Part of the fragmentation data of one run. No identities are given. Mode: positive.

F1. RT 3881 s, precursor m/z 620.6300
<pre>
560.9282;3
562.8745;4
564.7023;7
584.8966;8
588.8270;7
592.8672;7
602.8556;100
603.8199;13
</pre>

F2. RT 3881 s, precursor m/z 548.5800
<pre>
237.2724;12
238.2750;5
422.6707;11
436.6595;8
464.6767;11
490.7972;5
492.7300;13
502.7712;7
512.6986;6
516.7659;7
520.7834;6
529.7283;31
530.7275;100
531.7415;16
</pre>

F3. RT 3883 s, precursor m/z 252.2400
<pre>
138.1706;100
140.1682;90
140.8409;13
195.2484;43
195.8669;4
</pre>

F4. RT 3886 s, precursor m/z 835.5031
<pre>
146.9813;17
184.0729;12
252.2674;11
264.2678;84
265.2712;24
278.2840;8
282.2784;11
292.2990;81
293.3022;35
652.5983;100
733.6971;11
748.4921;16
776.5899;33
779.6484;13
</pre>

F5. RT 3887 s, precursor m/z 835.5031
<pre>
654.9120;75
655.9116;53
657.0377;14
657.9529;7
672.9220;21
673.9773;13
734.0787;8
734.9828;9
748.7451;11
776.1836;15
776.8882;100
779.9279;30
817.1338;24
818.0376;38
</pre>

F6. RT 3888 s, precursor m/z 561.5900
<pre>
463.6538;4
477.6913;8
487.7411;3
491.7093;4
501.7436;4
503.7130;10
505.7018;7
515.7665;5
519.7635;5
525.8008;10
529.8284;3
542.8303;15
543.7576;100
544.6830;8
</pre>

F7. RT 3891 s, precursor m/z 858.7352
<pre>
95.0855;4
124.9993;6
184.0728;100
185.0764;18
186.0767;6
246.0880;7
437.3972;3
610.6166;3
840.8121;3
</pre>

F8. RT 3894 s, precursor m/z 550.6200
<pre>
301.1420;13
492.7682;8
522.8362;17
531.8525;19
532.8299;100
533.7079;12
</pre>

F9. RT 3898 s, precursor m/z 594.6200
<pre>
324.3908;7
534.7308;3
538.7036;3
559.7656;6
565.8182;8
566.8217;3
575.8729;5
576.8310;100
577.7575;19
</pre>

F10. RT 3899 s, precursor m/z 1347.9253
<pre>
625.6303;28
742.7422;38
746.8796;27
958.7633;28
961.9149;27
983.0291;27
1012.2609;31
1019.6781;28
1142.2478;29
1144.3672;32
1288.2943;37
1314.1796;27
1329.9348;100
1330.5791;89
</pre>

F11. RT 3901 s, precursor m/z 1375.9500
<pre>
686.7117;26
771.0425;40
771.9057;30
789.8127;34
799.8839;30
831.8586;25
851.6890;30
1064.9054;34
1074.2417;31
1076.1803;31
1340.2961;56
1344.6437;36
1357.5360;83
1358.7814;100
</pre>

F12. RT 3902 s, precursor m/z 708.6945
<pre>
429.2538;3
443.2701;6
457.2856;5
471.3008;7
485.3166;8
499.3326;8
513.3475;9
527.3636;7
541.3787;16
555.3959;4
569.4116;4
597.4419;100
653.5035;61
</pre>

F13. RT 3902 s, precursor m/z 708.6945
<pre>
597.6898;9
653.7062;100
690.9601;4
691.9109;6
</pre>

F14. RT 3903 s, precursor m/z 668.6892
<pre>
450.7200;4
454.7630;6
468.6987;5
496.7547;7
497.7399;4
510.7502;4
594.9063;4
608.8930;6
622.9172;6
623.9169;4
633.9094;6
650.9730;67
651.8979;100
652.6034;7
</pre>

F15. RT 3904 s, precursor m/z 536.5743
<pre>
281.1047;19
503.2771;39
517.6935;31
518.7380;77
519.4484;100
</pre>

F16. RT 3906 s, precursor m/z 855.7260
<pre>
184.1835;87
700.9910;4
713.9921;5
714.9431;100
741.8370;4
742.9519;16
744.0431;10
795.9668;7
796.8726;19
798.1071;3
820.0828;3
837.0790;12
838.0823;70
839.2163;5
</pre>

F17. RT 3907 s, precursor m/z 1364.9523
<pre>
603.6450;38
828.1166;21
1016.8828;35
1133.3193;21
1230.5698;22
1256.5785;25
1289.5900;32
1302.6638;26
1307.5233;20
1321.6602;30
1329.3761;46
1331.2947;21
1346.9420;39
1347.6189;100
</pre>

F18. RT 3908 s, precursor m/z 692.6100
<pre>
633.8431;3
634.8697;6
635.7846;4
657.8386;34
673.9307;10
674.9821;30
675.8616;100
</pre>

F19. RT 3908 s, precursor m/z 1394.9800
<pre>
546.4243;50
548.7268;62
573.7313;24
740.0027;36
821.8381;32
822.7517;41
835.0389;25
847.8666;100
848.8909;63
926.0870;27
1031.4541;35
1042.7644;22
1334.7010;29
1335.8218;23
</pre>

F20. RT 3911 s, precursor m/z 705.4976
<pre>
184.0730;14
327.0775;18
453.2182;57
579.3584;100
658.6953;4
705.4989;87
</pre>

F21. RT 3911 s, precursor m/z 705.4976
<pre>
453.3699;11
579.5535;100
658.8882;16
686.9114;6
687.9496;5
</pre>

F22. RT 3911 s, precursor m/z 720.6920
<pre>
95.0854;4
97.1010;3
109.1009;3
124.9996;4
184.0729;100
327.0770;4
</pre>

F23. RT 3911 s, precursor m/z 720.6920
<pre>
184.1706;24
451.3950;9
549.9147;9
579.7232;18
580.6186;8
593.5635;21
594.6080;12
633.8701;9
644.9951;7
662.8630;19
685.9672;15
701.9497;28
702.9285;100
703.8976;25
</pre>

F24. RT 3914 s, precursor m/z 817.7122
<pre>
184.1918;100
185.1647;12
633.8033;24
801.0532;23
</pre>

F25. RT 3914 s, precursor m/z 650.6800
<pre>
619.9036;3
620.8848;3
631.9390;18
632.9293;100
634.0441;7
</pre>

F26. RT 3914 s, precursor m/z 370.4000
<pre>
204.2370;7
230.8644;12
245.2445;29
253.1484;9
255.8039;5
269.0125;15
301.2154;100
329.1525;85
330.1070;12
338.8466;12
</pre>

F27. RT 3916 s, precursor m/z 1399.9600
<pre>
548.6284;38
549.6278;39
550.7351;28
575.8347;26
576.8400;40
822.7632;47
823.7090;89
824.7738;100
825.7704;23
850.7899;79
851.7292;80
852.7927;64
853.6501;39
1382.3340;23
</pre>

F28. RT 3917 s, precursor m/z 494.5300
<pre>
493.7996;24
494.7288;100
</pre>

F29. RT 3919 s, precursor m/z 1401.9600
<pre>
578.7491;22
791.7450;21
798.8752;21
800.9901;22
808.6405;22
815.0690;25
853.2161;23
855.9023;28
1033.6521;25
1347.4087;25
1383.6049;72
1384.5564;100
1385.5024;46
1393.6135;25
</pre>

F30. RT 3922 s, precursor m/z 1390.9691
<pre>
449.3637;30
813.8472;77
892.4918;32
974.3750;30
981.0602;100
1013.3761;28
1108.4281;59
1123.1029;38
1126.2343;42
1185.2947;33
1233.7971;27
1277.5343;33
1350.6309;81
1357.1327;54
</pre>

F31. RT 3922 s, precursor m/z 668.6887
<pre>
496.6600;4
510.7226;4
608.8945;5
622.8575;6
632.9046;4
634.9151;4
649.8785;3
650.8752;100
</pre>

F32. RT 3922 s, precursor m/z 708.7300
<pre>
437.5205;31
465.5623;20
491.5774;10
519.6104;15
547.6678;17
581.6832;15
582.5822;18
650.9113;100
653.7024;46
660.9528;9
673.8335;14
690.0638;9
690.9065;40
691.8680;41
</pre>

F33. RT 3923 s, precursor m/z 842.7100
<pre>
184.0757;100
185.0076;13
657.8057;80
701.8728;78
729.9133;4
730.8600;4
782.9133;14
784.0717;8
785.0605;6
824.0243;23
825.0034;56
826.0724;3
</pre>

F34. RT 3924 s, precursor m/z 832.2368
<pre>
149.0444;32
167.0549;11
184.0728;21
221.0836;36
225.0422;19
239.0941;23
281.0503;25
285.0088;26
299.0608;50
341.0168;13
344.9753;10
355.0687;100
359.0273;28
415.0352;22
</pre>

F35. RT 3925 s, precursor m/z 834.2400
<pre>
149.0443;54
167.0549;20
221.0834;61
225.0421;30
239.0939;36
281.0501;35
285.0087;32
299.0607;59
301.0574;23
355.0684;100
356.0690;50
357.0661;72
359.0271;30
417.0333;20
</pre>

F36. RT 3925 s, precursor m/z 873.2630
<pre>
184.1861;40
185.0820;8
186.1736;4
687.8347;100
688.9490;11
799.0697;5
812.8580;5
814.3070;4
815.0275;7
817.9321;4
827.1621;4
837.2008;6
855.0480;51
856.1161;22
</pre>

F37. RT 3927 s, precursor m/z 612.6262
<pre>
151.1994;11
191.2004;33
355.1783;28
356.2582;28
357.2126;55
547.8357;16
554.8508;34
555.8168;13
559.8622;15
561.7589;11
577.6890;14
593.9535;35
594.8118;100
595.8045;31
</pre>

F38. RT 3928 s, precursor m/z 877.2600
<pre>
565.7491;17
575.9587;18
595.5714;16
602.7785;33
814.0765;16
818.1509;42
818.9161;83
821.0022;26
825.9417;15
833.8584;17
845.9786;15
859.0537;100
860.1217;71
861.1798;18
</pre>

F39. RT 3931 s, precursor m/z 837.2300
<pre>
281.0839;19
282.0977;15
283.1579;24
284.2146;17
355.1712;37
356.1311;46
357.1508;100
358.1785;76
359.2223;30
506.2326;21
777.8416;16
778.9181;66
819.0234;17
820.1920;22
</pre>

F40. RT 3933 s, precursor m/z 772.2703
<pre>
149.0444;57
167.0550;20
184.0728;15
209.0110;5
221.0836;100
225.0423;77
227.0213;5
239.0941;65
281.0503;27
295.1022;35
299.0608;52
313.1130;7
355.0688;14
369.1205;16
</pre>

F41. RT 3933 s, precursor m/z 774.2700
<pre>
149.0445;70
167.0550;23
184.0728;43
221.0836;100
222.0841;23
223.0803;24
225.0423;80
226.0427;19
227.0381;18
239.0942;59
240.0945;19
281.0504;22
295.1024;25
299.0609;42
</pre>

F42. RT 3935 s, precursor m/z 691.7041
<pre>
536.8513;17
577.8702;8
617.7099;8
630.9460;6
631.9084;10
633.8101;73
634.8309;9
635.8573;33
644.9666;5
645.8901;8
655.9916;16
672.9274;34
673.9222;100
674.8061;30
</pre>

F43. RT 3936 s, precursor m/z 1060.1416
<pre>
243.9696;4
304.0069;4
376.8801;4
431.3036;21
471.3313;12
472.3347;10
524.5746;98
526.5791;7
536.5746;100
566.5006;4
573.5864;4
638.7765;4
639.9125;4
916.4849;6
</pre>

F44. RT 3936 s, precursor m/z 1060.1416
<pre>
431.5168;13
471.4996;3
472.4717;9
473.5175;4
510.7180;4
524.7695;100
525.7184;7
536.7796;74
1042.1375;7
</pre>

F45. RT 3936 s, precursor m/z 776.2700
<pre>
149.0445;98
151.0412;42
167.0552;38
184.0729;86
221.0836;100
222.0843;45
223.0802;73
225.0423;91
226.0424;38
227.0385;66
239.0941;58
241.0912;41
299.0611;35
301.0585;39
</pre>

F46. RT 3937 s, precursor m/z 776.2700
<pre>
221.1608;48
222.1612;27
223.1693;51
295.2003;37
296.2056;26
297.2266;61
298.2524;23
370.2772;27
371.2994;71
372.2870;29
373.2949;23
719.8251;33
758.1030;29
759.2721;100
</pre>

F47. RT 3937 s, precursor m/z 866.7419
<pre>
496.7989;13
497.7503;9
524.7214;49
525.7274;24
659.8315;8
686.9114;16
725.8593;7
779.8630;9
807.1212;20
807.8878;58
808.9546;8
810.9508;7
848.3434;13
849.0157;100
</pre>

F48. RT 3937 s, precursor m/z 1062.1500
<pre>
272.2942;5
300.3249;7
332.3284;11
431.3020;7
459.3336;20
475.3282;5
510.5631;6
524.5748;100
525.5781;29
526.5809;18
536.5735;15
537.5776;33
538.5918;62
552.6062;13
</pre>

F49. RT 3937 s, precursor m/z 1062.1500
<pre>
459.5391;12
475.5062;8
510.7973;8
524.7341;100
525.7415;38
526.7592;18
536.8302;18
537.8432;32
538.7673;87
552.7415;16
557.7327;5
1030.1119;24
1044.1826;18
1045.2795;5
</pre>

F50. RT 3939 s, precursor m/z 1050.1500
<pre>
524.8772;66
525.8102;100
526.7629;35
</pre>

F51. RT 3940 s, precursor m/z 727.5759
<pre>
347.3221;11
403.3488;20
409.4397;4
459.4325;18
465.4868;5
521.6152;7
615.6335;6
671.7085;100
709.8942;7
</pre>

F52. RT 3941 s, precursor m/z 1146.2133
<pre>
118.1329;4
170.8183;3
267.2676;19
323.3296;25
524.5746;59
556.7503;3
622.6476;100
702.4874;3
728.2394;3
805.1304;4
</pre>

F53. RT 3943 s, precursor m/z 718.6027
<pre>
524.7799;100
525.5194;6
577.7336;8
699.9434;9
700.9412;10
</pre>

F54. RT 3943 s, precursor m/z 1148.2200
<pre>
524.7501;10
622.8756;14
623.8895;32
624.8539;100
625.5459;4
</pre>

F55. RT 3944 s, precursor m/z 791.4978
<pre>
322.1531;32
323.1207;11
417.6517;30
469.5521;9
560.8384;10
605.7658;13
606.8049;16
607.7604;64
668.9948;32
735.7737;14
736.7717;46
773.9951;39
775.0889;100
775.7882;33
</pre>

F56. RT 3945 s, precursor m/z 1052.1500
<pre>
524.5749;16
525.5785;66
526.5818;100
527.5848;62
528.5878;18
</pre>

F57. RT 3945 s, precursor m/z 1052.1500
<pre>
524.7840;23
525.7860;78
526.7669;100
527.7485;58
528.7493;14
</pre>

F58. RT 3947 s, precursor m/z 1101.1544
<pre>
471.5467;6
489.5510;3
499.5051;8
525.0790;13
525.7528;29
526.5446;6
527.7615;3
540.5907;100
541.6497;8
576.8727;6
577.9441;6
1083.2546;19
</pre>

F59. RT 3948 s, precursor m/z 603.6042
<pre>
295.3656;5
351.4294;8
459.6699;4
501.7505;5
505.6796;8
519.6755;12
533.6541;7
545.7557;6
547.7253;7
557.7850;6
567.7706;11
584.9504;8
585.8168;100
586.7700;6
</pre>

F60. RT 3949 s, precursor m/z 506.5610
<pre>
268.3000;3
269.3034;1
296.3312;2
297.3347;1
506.5659;100
</pre>

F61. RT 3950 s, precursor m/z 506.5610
<pre>
285.7020;22
310.7822;30
324.6580;60
352.7135;88
353.7950;23
366.7251;14
422.7590;18
448.8224;12
449.9713;20
450.8388;12
478.8623;26
488.8751;51
489.8838;100
491.0366;13
</pre>

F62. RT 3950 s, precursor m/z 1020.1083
<pre>
268.2990;4
296.3279;3
431.3026;4
432.3031;4
496.5443;100
497.5471;85
506.5585;7
507.5599;6
524.5749;88
525.5786;93
</pre>

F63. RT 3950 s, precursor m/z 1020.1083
<pre>
496.7776;96
497.7806;74
524.8140;100
525.7832;89
526.5586;6
</pre>

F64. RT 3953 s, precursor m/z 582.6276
<pre>
521.8230;12
522.8190;11
526.7720;17
527.7050;22
534.8517;10
535.8652;9
546.7859;8
547.8272;32
551.8205;7
553.7866;26
554.8657;14
563.8417;100
564.8035;95
565.7985;62
</pre>

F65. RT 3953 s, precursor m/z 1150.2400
<pre>
524.8015;8
525.8102;11
526.8390;5
623.9376;5
624.9124;52
625.9003;100
626.9047;59
</pre>

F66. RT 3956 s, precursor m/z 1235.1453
<pre>
576.6689;23
604.7590;36
605.6525;39
630.8010;37
648.7659;38
711.0377;89
711.9906;93
814.9291;27
951.4775;25
991.0527;24
1123.3953;34
1175.3918;27
1217.2828;100
1219.0712;22
</pre>

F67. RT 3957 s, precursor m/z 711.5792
<pre>
543.3954;11
599.4581;100
654.5071;7
655.5195;36
711.5879;4
</pre>

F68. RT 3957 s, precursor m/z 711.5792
<pre>
599.6649;10
654.8455;19
655.7058;100
656.4958;6
</pre>

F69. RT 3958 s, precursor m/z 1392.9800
<pre>
749.6692;35
778.7029;33
814.8010;45
817.7731;26
985.3193;37
1053.9928;57
1069.3745;33
1171.2811;51
1192.1604;31
1245.3068;27
1326.7130;41
1332.6017;40
1336.0946;33
1375.2397;100
</pre>

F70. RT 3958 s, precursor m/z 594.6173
<pre>
296.3558;8
324.3752;7
394.7558;7
422.6884;28
480.6688;9
481.7722;10
548.7622;6
559.8189;11
575.9350;11
576.8849;100
577.7750;68
</pre>

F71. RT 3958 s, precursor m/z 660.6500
<pre>
252.2679;11
253.2713;11
264.2681;83
265.2715;100
266.2747;31
282.2789;19
283.2818;25
284.2847;7
292.2993;24
293.3025;34
294.3060;13
311.3139;9
642.6459;10
660.6514;8
</pre>

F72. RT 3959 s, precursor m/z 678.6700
<pre>
578.9207;4
619.0159;3
620.8841;22
622.8180;4
642.9152;6
659.8846;17
660.8928;100
661.8873;19
</pre>

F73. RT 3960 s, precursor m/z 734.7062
<pre>
184.0709;75
437.5156;15
491.6511;15
519.5966;20
658.8551;14
676.8423;28
677.7572;16
698.9291;14
699.8451;24
701.9491;12
702.9609;12
715.8895;55
716.9260;100
717.8638;59
</pre>

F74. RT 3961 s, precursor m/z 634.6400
<pre>
252.2679;10
253.2713;12
254.2747;4
264.2681;73
265.2714;100
266.2746;33
268.2993;8
282.2786;16
283.2817;22
284.2846;7
592.6384;4
616.6339;10
634.6327;17
</pre>

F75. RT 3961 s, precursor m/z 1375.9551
<pre>
641.9362;14
771.9565;22
772.8124;16
899.0348;17
1038.9749;15
1172.7086;15
1218.3048;31
1263.3706;18
1316.1163;23
1331.9352;14
1344.4523;35
1345.1399;14
1358.0712;100
1358.9696;20
</pre>

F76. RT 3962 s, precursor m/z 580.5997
<pre>
97.1010;5
270.3148;6
282.3145;4
296.3306;11
298.3097;100
300.3248;7
314.3409;20
324.3612;7
352.3921;5
520.5802;14
534.5992;5
552.6062;79
562.5890;50
580.5922;74
</pre>

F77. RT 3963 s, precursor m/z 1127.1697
<pre>
524.6202;3
525.5039;29
526.6425;7
540.5525;100
541.5632;4
542.4905;7
565.6122;10
566.6389;17
568.6771;4
601.9664;5
602.7730;4
860.9664;4
1109.3484;12
1112.3030;7
</pre>

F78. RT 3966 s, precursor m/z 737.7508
<pre>
625.8018;13
675.0173;11
677.3518;5
678.0536;5
679.1521;5
680.0416;17
681.8137;100
682.6594;5
701.9818;5
702.9196;19
709.9142;6
719.0402;11
720.0245;78
721.0138;18
</pre>

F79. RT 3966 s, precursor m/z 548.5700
<pre>
151.0831;4
237.2986;17
490.7798;4
529.7634;12
530.7717;100
531.7755;10
</pre>

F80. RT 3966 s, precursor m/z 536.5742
<pre>
281.1720;15
503.2455;24
506.7676;4
517.7938;8
519.0768;100
519.7858;9
</pre>

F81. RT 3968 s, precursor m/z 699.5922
<pre>
357.3998;47
375.4140;18
429.4520;100
430.1657;6
447.4800;5
680.9497;18
681.8278;58
</pre>

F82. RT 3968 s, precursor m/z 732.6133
<pre>
102.9846;28
120.9951;100
184.0728;52
193.0159;18
</pre>

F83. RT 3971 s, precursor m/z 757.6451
<pre>
640.9673;10
641.8755;7
644.9316;12
645.8851;7
659.8990;6
698.0128;8
699.2474;9
699.8811;79
701.9698;13
712.5392;13
722.0723;8
739.0841;34
740.0024;100
740.9972;12
</pre>

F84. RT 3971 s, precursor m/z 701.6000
<pre>
375.4520;13
429.5218;63
430.5115;100
431.4888;58
432.3749;3
682.8048;82
683.8576;60
</pre>

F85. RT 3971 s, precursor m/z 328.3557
<pre>
125.1072;38
208.1877;27
211.2083;48
226.2200;57
238.2632;37
242.2425;37
253.3010;65
254.2047;26
266.2738;20
267.7608;100
270.3132;69
286.8689;66
292.8400;42
326.0382;22
</pre>

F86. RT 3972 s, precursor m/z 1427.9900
<pre>
575.8171;24
576.8094;29
577.7496;32
578.7299;19
822.7656;6
823.7296;8
824.9341;9
849.7560;14
850.7225;64
851.7562;100
852.7556;62
853.8103;29
879.8170;9
1410.0468;6
</pre>

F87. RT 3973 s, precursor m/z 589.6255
<pre>
193.1516;6
379.4650;4
476.7531;4
505.6606;5
519.8165;4
529.7288;4
531.6987;4
533.8311;5
551.7850;10
553.8365;7
557.7966;7
570.7858;11
571.7763;100
572.9193;5
</pre>

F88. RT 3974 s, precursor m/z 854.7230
<pre>
475.6995;6
699.8683;100
713.9565;54
742.9790;20
795.0109;5
795.9788;7
797.0549;6
798.9227;8
811.9989;6
819.2029;6
823.0316;8
836.1366;16
837.0615;57
838.1571;6
</pre>

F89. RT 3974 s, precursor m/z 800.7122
<pre>
109.1010;3
184.0728;100
368.2667;3
409.3646;4
437.3958;5
</pre>

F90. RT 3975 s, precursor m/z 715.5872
<pre>
193.0460;11
211.1094;13
251.2291;3
253.3195;5
373.3060;56
445.3366;45
446.5074;4
463.4184;100
464.0464;3
658.7706;5
659.7482;4
696.8939;9
697.9075;20
698.8605;3
</pre>

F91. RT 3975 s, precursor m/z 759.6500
<pre>
184.1371;25
503.5712;7
504.3069;6
699.9911;10
700.8484;9
701.8542;26
702.9664;7
703.8425;16
712.9282;8
723.9785;12
728.1213;9
741.0294;30
741.9619;100
743.0022;17
</pre>

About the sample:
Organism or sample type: Homo sapiens
MS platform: LTQ Orbitrap Velos
Material: primary human airway epithelial cells
Time: 24 h
Treatment: icMERS-CoV infection
Method: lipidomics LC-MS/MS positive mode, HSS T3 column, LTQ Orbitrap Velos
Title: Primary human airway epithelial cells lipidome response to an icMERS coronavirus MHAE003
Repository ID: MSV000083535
